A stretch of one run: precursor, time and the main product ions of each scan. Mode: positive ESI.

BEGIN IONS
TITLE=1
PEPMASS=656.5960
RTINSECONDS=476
105.0327 16
113.1359 14
117.0928 28
133.0861 30
135.0009 17
144.0721 15
161.1173 14
165.0858 14
168.1062 16
175.1330 17
177.1136 33
213.1295 13
218.1952 14
223.1403 13
223.2460 14
233.1111 14
233.1688 13
251.1189 16
262.2091 14
265.1613 21
273.1905 18
310.8562 16
312.1650 15
313.3134 23
327.1971 14
337.1056 41
338.1137 52
339.1089 16
415.2552 21
463.7170 14
507.4355 14
511.4048 14
612.9933 14
614.2147 15
639.5090 100
640.5051 17
END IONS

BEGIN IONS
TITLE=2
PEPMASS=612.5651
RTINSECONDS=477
133.0867 21
134.0854 10
155.1745 8
177.1132 8
183.2067 7
204.1074 8
221.1300 8
265.1660 6
293.1609 7
310.1905 8
311.2910 8
313.3091 27
317.2722 7
337.1060 10
338.1079 8
357.3439 14
358.3426 9
360.0135 7
365.1432 7
367.1443 8
371.2275 19
379.8350 7
409.0659 9
427.9655 9
445.3926 8
467.2171 10
595.4006 9
595.4752 100
596.4841 25
END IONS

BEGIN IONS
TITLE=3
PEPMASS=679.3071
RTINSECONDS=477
337.1053 43
338.1077 13
365.1359 100
366.1406 28
367.1425 5
END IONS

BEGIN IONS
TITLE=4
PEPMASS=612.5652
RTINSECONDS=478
117.0917 5
123.1168 6
131.0728 5
133.0865 19
134.0854 5
165.0909 5
175.0934 5
177.1091 10
202.7632 5
203.1285 5
209.1371 5
222.1372 5
225.2539 5
265.1663 11
269.2826 5
283.1712 8
309.1913 5
309.2299 6
311.2016 6
313.3099 10
323.2637 5
337.1012 11
353.2103 5
365.1401 7
371.2299 14
372.2268 7
447.8260 6
489.4174 5
507.4334 8
509.4327 5
512.3222 5
567.7468 6
577.3947 5
595.4786 100
596.4817 31
597.4767 11
END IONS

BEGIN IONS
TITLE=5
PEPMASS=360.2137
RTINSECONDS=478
105.0330 43
163.0755 100
164.0779 15
END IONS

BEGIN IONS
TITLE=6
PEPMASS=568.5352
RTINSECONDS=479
133.0863 24
134.0890 4
167.1779 4
177.1104 26
221.1348 12
225.2563 4
265.1597 4
268.9023 4
269.2868 8
283.1759 7
309.1891 5
311.1960 6
313.3071 17
327.2026 25
328.2055 6
357.3354 8
365.1314 4
412.8460 5
464.4147 5
507.4240 5
508.4171 5
551.4509 100
552.4553 33
553.4504 10
554.4697 4
END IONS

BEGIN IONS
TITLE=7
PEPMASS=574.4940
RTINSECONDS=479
227.1932 19
259.0939 23
261.1089 18
262.1316 28
291.1964 29
307.1408 20
337.1061 100
338.1001 19
338.1231 24
365.1352 57
367.1325 19
367.1592 19
440.8521 23
445.3301 20
454.9474 19
517.2162 24
539.5122 20
543.3890 20
END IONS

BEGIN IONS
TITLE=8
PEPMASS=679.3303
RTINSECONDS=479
337.1064 50
338.1078 14
365.1355 100
366.1386 34
367.1453 6
END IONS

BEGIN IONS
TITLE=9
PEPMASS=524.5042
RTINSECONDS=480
133.0863 14
177.1101 12
178.1132 6
221.1376 7
225.2570 5
283.1757 33
313.3095 12
357.3336 8
507.4229 100
508.4282 25
509.4326 19
522.2117 6
END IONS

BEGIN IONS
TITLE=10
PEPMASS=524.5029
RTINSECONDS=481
113.1295 6
133.0870 9
134.0899 6
146.0788 7
157.1192 6
166.0835 7
177.1155 24
178.1213 6
182.0928 6
221.1311 7
225.2625 7
226.2603 6
229.1349 6
236.0005 6
242.1115 6
254.1461 8
269.8781 6
283.1730 28
309.8892 7
313.3076 19
314.3125 11
317.7042 7
337.1018 9
357.3254 11
362.9428 6
365.1289 10
366.1352 6
419.3547 6
460.8227 6
492.2319 6
493.3000 6
507.4247 100
508.4287 43
508.6207 6
522.2288 8
522.4777 6
END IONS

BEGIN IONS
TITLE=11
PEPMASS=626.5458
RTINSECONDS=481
95.0860 72
205.1057 61
211.2354 53
221.1429 61
230.1607 53
234.0438 64
249.1326 39
268.1140 61
268.1694 67
287.6855 53
302.7144 75
337.0958 44
343.3260 58
365.1428 92
371.2316 58
373.0879 72
408.3742 56
579.8814 56
581.4525 94
582.4601 69
591.0130 53
609.4921 42
610.5046 56
623.3396 58
624.3119 58
624.3532 100
END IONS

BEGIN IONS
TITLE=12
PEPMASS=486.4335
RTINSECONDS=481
141.1165 81
163.0753 59
193.0860 74
223.9534 85
227.1813 93
234.0833 70
240.8047 100
255.0184 70
311.2908 96
371.1473 70
401.0787 74
445.3889 70
447.0731 70
484.3504 78
484.4291 81
484.4685 74
484.7267 70
END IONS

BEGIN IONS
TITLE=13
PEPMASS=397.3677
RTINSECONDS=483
140.9628 88
141.1140 73
158.0256 73
195.1224 73
195.1802 73
208.8381 77
231.0846 85
250.1745 100
266.8297 96
361.2366 73
376.9921 85
379.3174 100
383.0616 81
395.2391 77
395.3735 73
END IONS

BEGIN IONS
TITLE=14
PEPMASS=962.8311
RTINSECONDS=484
115.1119 30
117.0905 30
173.1565 100
174.1581 35
231.1963 56
233.0715 44
243.1366 29
289.2385 64
337.1051 38
338.1113 30
365.1429 30
405.3204 26
447.2286 35
517.4560 39
521.4034 30
616.8976 35
623.3180 39
647.7217 29
663.4615 29
752.6447 29
922.0246 20
945.7037 53
947.7004 20
959.6633 38
END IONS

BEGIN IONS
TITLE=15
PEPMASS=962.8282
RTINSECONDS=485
115.1084 24
173.1549 100
176.1658 15
177.1409 15
231.1927 46
232.2002 15
233.1792 24
289.2315 47
290.2068 13
307.2484 14
337.1110 25
338.1006 17
347.2812 23
348.2768 13
366.1371 16
405.3146 27
459.3261 13
463.3488 14
532.9979 13
575.9100 13
587.4227 18
623.3121 14
624.3214 19
670.4758 14
696.5367 15
712.4839 15
775.5453 13
888.7099 17
912.6360 13
945.7133 36
946.7073 23
947.6965 17
954.9488 15
959.7040 21
959.9713 15
961.3122 14
END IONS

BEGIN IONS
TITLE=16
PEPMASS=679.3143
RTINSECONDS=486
337.1053 52
338.1088 12
365.1361 100
366.1382 30
367.1474 5
END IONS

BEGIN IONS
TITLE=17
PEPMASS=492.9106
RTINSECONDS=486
115.1109 35
117.0885 19
173.1544 80
174.1588 24
185.1363 11
214.1536 21
215.1555 12
229.1395 10
231.0092 11
231.1965 21
233.1725 16
243.1728 20
262.2059 12
268.1533 12
270.2192 18
272.1936 21
289.2344 13
298.7446 19
301.2153 15
348.2955 12
359.2595 21
365.1433 11
369.2594 15
481.8729 46
482.3689 40
482.8722 35
484.3471 100
484.8467 47
490.3813 46
END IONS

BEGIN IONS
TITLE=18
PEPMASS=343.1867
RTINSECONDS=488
105.0334 36
106.0364 7
163.0762 100
164.0797 21
173.1416 7
341.4072 5
END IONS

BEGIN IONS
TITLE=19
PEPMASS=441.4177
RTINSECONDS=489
95.0841 39
97.0973 43
109.1017 43
121.1044 100
122.1052 45
123.1146 47
131.1161 41
132.9849 39
135.0822 35
147.1150 45
148.0850 41
149.0945 75
161.1046 45
164.1140 41
175.0119 45
189.1666 57
203.0663 39
203.1343 59
215.1824 33
240.1451 39
243.2204 53
248.2130 43
259.2464 47
287.2438 35
337.0887 47
337.1142 41
356.0671 47
357.2987 39
386.9589 45
387.1193 39
425.3495 45
428.7884 41
439.3259 69
END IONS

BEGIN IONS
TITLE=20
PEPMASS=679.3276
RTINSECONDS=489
337.1051 49
338.1075 16
365.1364 100
366.1392 22
367.1414 6
END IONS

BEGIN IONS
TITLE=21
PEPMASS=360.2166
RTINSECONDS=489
105.0334 28
163.0755 100
164.0784 11
END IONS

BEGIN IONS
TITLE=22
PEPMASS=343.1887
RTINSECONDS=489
91.0526 7
105.0342 40
106.0359 5
135.0818 5
163.0758 100
164.0749 18
165.0756 5
249.8979 5
298.3168 5
332.2332 8
340.1839 5
340.3901 4
341.3941 8
END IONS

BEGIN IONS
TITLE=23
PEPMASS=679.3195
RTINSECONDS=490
337.1052 42
338.1067 12
365.1361 100
366.1389 26
367.1378 4
END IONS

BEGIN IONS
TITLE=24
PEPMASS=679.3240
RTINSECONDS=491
337.1059 64
338.1094 14
365.1355 100
366.1398 26
367.1461 8
END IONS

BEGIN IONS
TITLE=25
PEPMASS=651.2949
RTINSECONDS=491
311.2918 6
337.1048 100
338.1083 19
339.1078 14
END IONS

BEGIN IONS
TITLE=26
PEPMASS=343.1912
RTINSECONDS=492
105.0345 34
133.0881 4
163.0761 100
164.0792 16
223.1628 4
301.1393 5
END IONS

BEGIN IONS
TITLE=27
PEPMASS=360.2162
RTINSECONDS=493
105.0339 16
163.0758 100
164.0795 16
END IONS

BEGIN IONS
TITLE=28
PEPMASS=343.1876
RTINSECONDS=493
105.0335 29
163.0753 100
164.0774 21
END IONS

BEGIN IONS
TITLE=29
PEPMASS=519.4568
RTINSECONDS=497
105.0326 9
115.1124 18
117.0927 9
173.1528 41
174.1542 10
231.1949 13
233.1721 9
241.1952 9
243.1738 14
269.7222 33
270.2343 10
272.1921 15
289.2384 18
298.7378 17
299.2514 9
299.7434 9
301.2150 16
301.7121 8
313.2794 12
337.1082 12
365.1354 14
388.2733 9
445.2673 9
510.8946 100
511.3958 39
511.8957 28
512.3946 13
513.3655 29
513.8746 27
END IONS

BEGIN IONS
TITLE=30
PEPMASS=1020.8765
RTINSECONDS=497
107.9687 66
117.0938 66
173.1521 100
187.1484 71
215.1602 58
231.1994 97
233.1808 68
234.1898 50
337.1113 45
347.2756 61
365.1364 42
384.1830 50
521.3937 61
550.3073 50
579.4172 58
657.4682 55
1004.7529 55
END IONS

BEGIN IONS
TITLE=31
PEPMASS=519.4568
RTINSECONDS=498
115.0739 7
115.1108 39
117.0901 22
123.0463 6
173.1550 27
174.1581 9
214.1549 14
231.1917 8
241.1986 6
243.1759 23
269.7173 14
270.2137 7
272.1970 17
281.8412 6
290.7184 6
291.2169 7
292.2119 9
298.7422 12
301.2250 16
302.2201 6
356.7953 6
359.2631 6
387.2679 6
415.8167 10
458.3849 8
510.8933 100
511.3919 57
511.8948 19
512.3890 6
513.3710 36
513.8716 31
END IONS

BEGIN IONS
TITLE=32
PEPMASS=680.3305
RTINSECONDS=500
337.1049 52
338.1064 12
365.1364 100
366.1399 23
END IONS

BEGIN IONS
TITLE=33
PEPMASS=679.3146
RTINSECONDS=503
337.1055 52
338.1070 22
365.1358 100
366.1401 27
END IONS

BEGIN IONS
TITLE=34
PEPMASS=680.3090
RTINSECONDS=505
337.1055 47
338.1093 9
365.1353 100
366.1380 26
END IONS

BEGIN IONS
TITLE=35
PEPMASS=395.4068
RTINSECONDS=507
105.0683 39
121.1023 39
125.1332 68
129.0683 36
130.0754 54
134.1038 46
145.1029 68
147.1184 36
152.1014 37
152.1455 41
158.1071 44
159.1188 100
161.0087 36
161.1284 37
165.1624 42
167.0329 58
173.1397 36
175.1530 36
197.1350 53
199.1488 39
212.1620 42
213.1575 53
215.1777 46
230.1909 37
235.2468 46
241.2008 37
242.1974 41
245.1061 37
247.2397 36
249.2634 37
269.2356 37
289.2935 39
299.2721 47
329.2501 41
329.3125 53
373.1725 41
END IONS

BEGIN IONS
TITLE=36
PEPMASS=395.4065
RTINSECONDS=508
91.0526 30
95.0841 34
105.0707 52
109.1006 36
111.1150 27
117.0703 35
121.1023 24
131.0843 40
133.1006 49
143.0833 24
145.0999 70
147.1192 47
149.0240 24
149.1304 21
158.1157 22
159.1159 100
161.1331 26
185.1310 28
195.1208 24
199.1470 28
200.1530 26
205.1976 27
213.1629 36
215.1772 28
229.1946 26
241.1933 26
247.2449 36
255.2090 64
256.2124 23
262.2649 25
289.2906 24
301.2916 38
302.2962 28
311.2715 29
329.3202 28
337.1053 36
END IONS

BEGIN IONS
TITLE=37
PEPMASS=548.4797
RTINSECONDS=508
115.1124 24
117.0919 17
158.1232 10
173.1526 34
175.1312 13
204.1472 12
231.1980 14
232.2014 12
233.1718 28
243.1720 10
269.7173 25
272.1974 17
289.2386 11
298.7438 13
305.2382 12
307.7512 9
327.7548 9
330.2539 9
337.1025 37
487.3376 11
538.4285 14
539.4758 9
539.9137 100
540.4163 68
540.9061 22
542.2547 9
542.3957 30
542.8970 29
END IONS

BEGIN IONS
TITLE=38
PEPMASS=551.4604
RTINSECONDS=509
115.1126 20
117.0889 18
173.1534 44
176.1363 12
232.1950 16
233.1762 30
269.7152 17
270.2138 10
295.2233 11
327.7617 13
328.2697 10
347.2720 12
348.2713 10
356.7784 13
539.3649 9
539.9125 54
540.4144 80
540.9174 26
542.3907 67
542.8907 28
543.3944 16
543.8854 14
548.4286 56
548.9287 100
549.4295 46
549.9290 13
END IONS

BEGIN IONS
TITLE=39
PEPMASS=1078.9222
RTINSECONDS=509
115.1133 38
144.9229 50
173.1518 90
189.1502 53
231.1921 63
258.9259 75
289.2415 60
337.1142 100
357.1559 60
365.1355 80
484.7927 55
623.8406 48
916.3516 60
1061.8180 45
END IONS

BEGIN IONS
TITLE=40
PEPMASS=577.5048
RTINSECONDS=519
115.1125 23
117.0930 34
123.1191 13
173.1542 22
231.1951 22
232.1286 13
261.1043 47
269.7167 23
270.2228 14
301.2073 17
313.2127 14
337.1001 100
338.1073 23
339.1050 15
341.0609 14
356.7955 13
359.7608 13
365.1371 52
366.1349 26
386.3022 13
417.7041 16
438.8968 13
444.8648 13
568.9313 93
569.0240 14
569.4368 51
569.9385 53
570.4397 21
571.4100 38
572.4371 13
572.9224 14
575.3957 13
575.4546 13
END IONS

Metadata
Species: Homo sapiens
MS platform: maXis
Material: skin swab
Title: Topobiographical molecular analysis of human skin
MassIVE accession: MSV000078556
